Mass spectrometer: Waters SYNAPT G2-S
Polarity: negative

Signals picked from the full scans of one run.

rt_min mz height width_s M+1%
2.65 107.050 2.3e3 3 -
2.65 653.207 1.9e3 6 -
2.65 495.976 1.7e3 11 -
2.65 614.192 7.5e2 4 -
2.65 645.189 5.3e2 5 -
2.65 395.097 4.6e2 8 -
2.65 467.037 3.7e2 9 -
2.67 264.090 2.0e3 5 -
2.67 309.101 1.8e3 5 -
2.67 498.203 1.4e3 4 -
2.67 361.115 1.4e3 5 -
2.67 282.969 1.0e3 21 -
2.67 431.193 1.0e3 5 -
2.67 343.141 1.0e3 9 -
2.67 612.178 9.1e2 6 -
2.67 116.050 5.6e2 4 -
2.67 462.971 5.4e2 7 -
2.67 447.999 5.4e2 9 -
2.67 301.087 4.9e2 8 -
2.67 462.113 3.4e2 6 -
2.68 385.113 2.4e3 11 14
2.68 378.159 2.0e3 4 -
2.68 419.136 1.6e3 4 -
2.68 355.104 1.3e3 4 -
2.68 167.036 1.3e3 13 -
2.68 576.140 9.8e2 5 -
2.68 598.124 7.6e2 5 -
2.68 141.055 7.5e2 3 -
2.68 609.149 4.8e2 9 -
2.68 243.034 3.5e2 10 -
2.70 241.108 6.0e3 4 9
2.70 187.097 4.0e3 7 16
2.70 665.174 3.8e3 5 23
2.70 629.205 1.3e3 5 -
2.70 290.107 1.2e3 9 -
2.70 237.075 1.2e3 5 -
2.70 125.097 1.1e3 4 -
2.70 662.215 9.9e2 4 -
2.70 273.171 9.7e2 9 -
2.70 181.086 8.2e2 4 -
2.70 283.119 6.3e2 16 -
2.72 129.055 3.9e3 4 -
2.72 365.086 2.5e3 3 -
2.72 277.156 9.9e2 5 -
2.72 275.114 8.4e2 6 -
2.72 329.125 6.2e2 7 -
2.72 350.155 5.7e2 7 -
2.72 489.143 4.7e2 18 -
2.72 143.071 4.3e2 5 -
2.72 428.075 3.8e2 7 -
2.73 113.024 5.5e3 6 -
2.73 371.135 5.2e3 5 -
2.73 206.082 4.0e3 4 -
2.73 477.178 1.7e3 3 -
2.73 231.124 1.2e3 6 -
2.73 358.097 9.6e2 6 -
2.73 204.067 9.6e2 5 -
2.73 257.140 9.3e2 6 -
2.73 362.164 7.4e2 13 -
2.73 305.125 6.5e2 7 -
2.73 357.120 5.7e2 7 -
2.75 306.138 5.7e3 5 -
2.75 334.133 4.2e3 6 21
2.75 373.150 2.7e3 5 -
2.75 162.023 1.4e3 6 -
2.75 261.134 1.4e3 11 -
2.75 381.014 8.7e2 23 -
2.75 388.157 7.9e2 6 -
2.75 282.134 7.6e2 9 -
2.75 367.050 7.2e2 24 -
2.75 381.116 6.5e2 4 -
2.75 389.183 5.7e2 8 -
2.75 279.018 3.5e2 9 -
2.78 320.118 5.6e3 5 -
2.78 256.119 2.9e3 6 -
2.78 341.125 2.3e3 5 -
2.78 111.081 2.2e3 6 -
2.78 379.162 1.5e3 6 -
2.78 266.104 1.4e3 7 -
2.78 496.185 1.3e3 5 -
2.78 447.225 1.2e3 7 -
2.78 427.199 1.2e3 6 -
2.78 429.213 1.0e3 6 -
2.78 215.129 9.1e2 7 -
2.78 540.207 8.7e2 7 -
2.78 162.056 8.5e2 5 -
2.78 197.082 6.2e2 9 -
2.78 289.076 5.9e2 12 -
2.78 212.129 4.3e2 5 -
2.80 479.121 4.2e3 3 33
2.80 307.141 3.6e3 6 -
2.80 332.118 3.1e3 11 24
2.80 289.039 1.6e3 14 -
2.80 137.024 1.0e3 6 -
2.80 441.177 9.0e2 14 -
2.80 365.131 8.3e2 6 -
2.80 432.189 6.3e2 7 -
2.80 447.188 3.8e2 17 -
2.81 156.045 5.7e3 4 -
2.81 464.165 4.2e3 7 -
